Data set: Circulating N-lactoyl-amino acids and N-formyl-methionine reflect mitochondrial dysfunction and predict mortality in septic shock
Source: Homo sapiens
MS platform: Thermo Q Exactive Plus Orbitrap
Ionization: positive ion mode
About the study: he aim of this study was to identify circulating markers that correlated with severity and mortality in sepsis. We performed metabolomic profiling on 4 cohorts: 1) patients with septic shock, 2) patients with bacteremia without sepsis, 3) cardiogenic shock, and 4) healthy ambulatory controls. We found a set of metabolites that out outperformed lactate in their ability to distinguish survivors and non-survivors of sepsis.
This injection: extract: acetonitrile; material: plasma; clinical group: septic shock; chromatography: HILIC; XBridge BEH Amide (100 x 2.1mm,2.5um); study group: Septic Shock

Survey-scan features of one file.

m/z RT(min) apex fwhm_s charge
211.069 5.08 1.7e5 7 -
72.081 5.10 1.3e6 9 -
322.113 5.10 5.7e5 6 -
230.114 5.10 2.7e5 6 -
142.086 5.10 1.3e5 10 -
676.244 5.10 1.2e5 7 -
745.223 5.12 1.3e6 5 1
343.093 5.12 1.2e6 5 -
165.055 5.12 1.2e6 10 1
158.067 5.12 9.2e5 9 -
486.143 5.12 8.7e5 5 -
190.059 5.12 8.0e5 5 -
118.123 5.12 6.6e5 10 -
283.140 5.12 5.7e5 5 -
201.098 5.12 4.7e5 6 -
111.092 5.12 4.4e5 5 -
174.124 5.12 4.1e5 6 -
145.108 5.12 3.9e5 8 -
168.077 5.12 3.8e5 5 -
139.050 5.12 3.3e5 5 -
123.044 5.12 3.3e5 9 -
110.084 5.12 3.0e5 6 -
273.058 5.12 2.9e5 5 -
114.055 5.12 2.7e5 26 -
506.169 5.12 2.6e5 9 -
418.131 5.12 2.1e5 8 -
294.155 5.12 2.1e5 17 -
98.060 5.12 2.0e5 14 -
217.093 5.12 2.0e5 6 -
155.081 5.12 1.6e5 8 -
594.116 5.12 1.5e5 6 -
236.095 5.12 1.5e5 5 -
505.294 5.12 1.1e5 6 -
261.082 5.12 1.1e5 6 -
220.129 5.14 1.4e6 13 1
219.026 5.14 1.4e6 13 1
136.076 5.14 1.2e6 10 1
280.104 5.14 1.2e6 6 -
246.091 5.14 1.2e6 7 -
119.016 5.14 1.0e6 6 -
